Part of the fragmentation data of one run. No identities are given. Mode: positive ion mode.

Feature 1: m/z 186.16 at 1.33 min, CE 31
mz_values: [140.15, 168.23, 169.13]
intensity_values: [17, 5, 100]

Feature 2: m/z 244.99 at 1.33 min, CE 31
mz_values: [113.16]
intensity_values: [100]

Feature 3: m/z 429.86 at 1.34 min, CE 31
mz_values: [140.21, 169.15, 186.15, 293.98, 341.15, 342.14, 345.20, 353.16, 354.21, 354.97, 367.10, 371.20, 371.99, 384.79, 388.14, 389.16, 410.08, 411.30, 412.30, 413.22]
intensity_values: [10, 16, 100, 6, 72, 13, 4, 24, 8, 5, 6, 14, 4, 5, 15, 5, 7, 7, 11, 8]

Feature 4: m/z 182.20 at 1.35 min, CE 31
mz_values: [136.16, 165.04]
intensity_values: [19, 100]

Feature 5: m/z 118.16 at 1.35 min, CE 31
mz_values: [72.14, 100.07]
intensity_values: [37, 100]

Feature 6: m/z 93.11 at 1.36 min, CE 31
mz_values: [57.06, 75.06]
intensity_values: [10, 100]

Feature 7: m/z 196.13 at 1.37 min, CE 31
mz_values: [164.08, 178.02, 179.08, 196.06]
intensity_values: [5, 100, 7, 29]

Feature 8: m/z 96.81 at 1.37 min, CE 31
mz_values: [55.19, 68.22, 69.13, 79.05, 88.28]
intensity_values: [18, 13, 70, 100, 6]

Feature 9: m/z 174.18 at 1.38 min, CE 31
mz_values: [71.06, 86.08, 87.04, 88.18, 104.08, 114.22, 115.22, 116.14, 128.15, 129.12, 132.14, 142.16, 146.09, 147.04, 155.12, 156.12, 157.12, 174.18]
intensity_values: [12, 32, 36, 13, 100, 6, 5, 5, 12, 4, 5, 6, 42, 5, 6, 51, 27, 8]

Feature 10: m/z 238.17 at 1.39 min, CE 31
mz_values: [178.06, 192.10, 194.09, 220.10, 221.16]
intensity_values: [5, 9, 25, 100, 10]

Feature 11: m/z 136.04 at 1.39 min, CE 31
mz_values: [119.00]
intensity_values: [100]

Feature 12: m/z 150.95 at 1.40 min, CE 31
mz_values: [89.19, 93.12, 104.17, 107.08, 109.13, 122.10, 123.09, 132.07, 133.09, 134.30, 135.17]
intensity_values: [8, 8, 4, 100, 21, 8, 37, 16, 42, 7, 6]

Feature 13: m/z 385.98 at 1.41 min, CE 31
mz_values: [134.13, 250.05]
intensity_values: [7, 100]

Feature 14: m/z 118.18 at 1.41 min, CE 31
mz_values: [72.12, 100.08]
intensity_values: [100, 24]

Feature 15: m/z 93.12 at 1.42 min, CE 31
mz_values: [57.09, 75.04]
intensity_values: [13, 100]

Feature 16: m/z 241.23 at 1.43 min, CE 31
mz_values: [84.10, 128.13, 144.20, 196.10, 197.13, 213.19, 223.06, 241.19]
intensity_values: [21, 31, 15, 100, 9, 5, 4, 5]

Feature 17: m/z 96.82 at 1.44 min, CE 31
mz_values: [55.14, 66.25, 67.23, 69.11, 79.17, 88.33]
intensity_values: [44, 6, 16, 92, 100, 4]

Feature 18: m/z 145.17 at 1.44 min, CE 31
mz_values: [85.13, 86.19, 99.10, 103.10, 127.09]
intensity_values: [100, 6, 5, 4, 54]

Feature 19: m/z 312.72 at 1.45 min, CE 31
mz_values: [127.08, 145.12, 173.01, 174.13, 220.17, 248.98, 267.28, 279.40, 281.60, 287.77, 291.37, 293.69, 294.90, 296.86, 300.81, 306.44]
intensity_values: [70, 26, 80, 7, 4, 6, 6, 9, 8, 42, 29, 50, 26, 8, 100, 9]

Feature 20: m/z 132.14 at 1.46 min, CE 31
mz_values: [86.16]
intensity_values: [100]

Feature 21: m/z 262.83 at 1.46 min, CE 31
mz_values: [132.05, 172.97, 174.17, 187.13, 217.24, 230.89, 243.89, 245.08]
intensity_values: [100, 24, 11, 15, 10, 56, 18, 24]

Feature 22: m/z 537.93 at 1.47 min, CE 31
mz_values: [244.98, 406.02, 406.84, 529.06]
intensity_values: [100, 6, 41, 29]

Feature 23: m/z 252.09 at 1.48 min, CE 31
mz_values: [136.10, 162.12, 188.14, 192.12, 206.08, 207.14, 229.23, 234.08, 235.16, 243.68]
intensity_values: [47, 34, 7, 14, 55, 6, 20, 100, 9, 4]

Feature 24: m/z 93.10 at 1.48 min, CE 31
mz_values: [75.09]
intensity_values: [100]

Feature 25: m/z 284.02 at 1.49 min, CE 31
mz_values: [152.08]
intensity_values: [100]

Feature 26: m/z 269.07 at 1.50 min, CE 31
mz_values: [137.16]
intensity_values: [100]

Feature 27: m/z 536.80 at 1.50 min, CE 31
mz_values: [268.93]
intensity_values: [100]

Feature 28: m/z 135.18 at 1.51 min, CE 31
mz_values: [89.15]
intensity_values: [100]

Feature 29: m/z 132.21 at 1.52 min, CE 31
mz_values: [86.12]
intensity_values: [100]

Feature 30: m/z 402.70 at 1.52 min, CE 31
mz_values: [271.03, 314.15, 315.28, 329.12, 330.28, 341.28, 374.15, 384.22, 385.10, 392.77, 393.46]
intensity_values: [100, 7, 4, 14, 4, 4, 8, 6, 19, 6, 5]

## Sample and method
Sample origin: Rattus norvegicus
MS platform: Thermo Q Exactive Orbitrap
Material: brain tissue
Method: positive mode, reversed phase C18-PFP
This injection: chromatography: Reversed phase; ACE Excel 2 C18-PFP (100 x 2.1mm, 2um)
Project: Cocaine administration and withdrawal
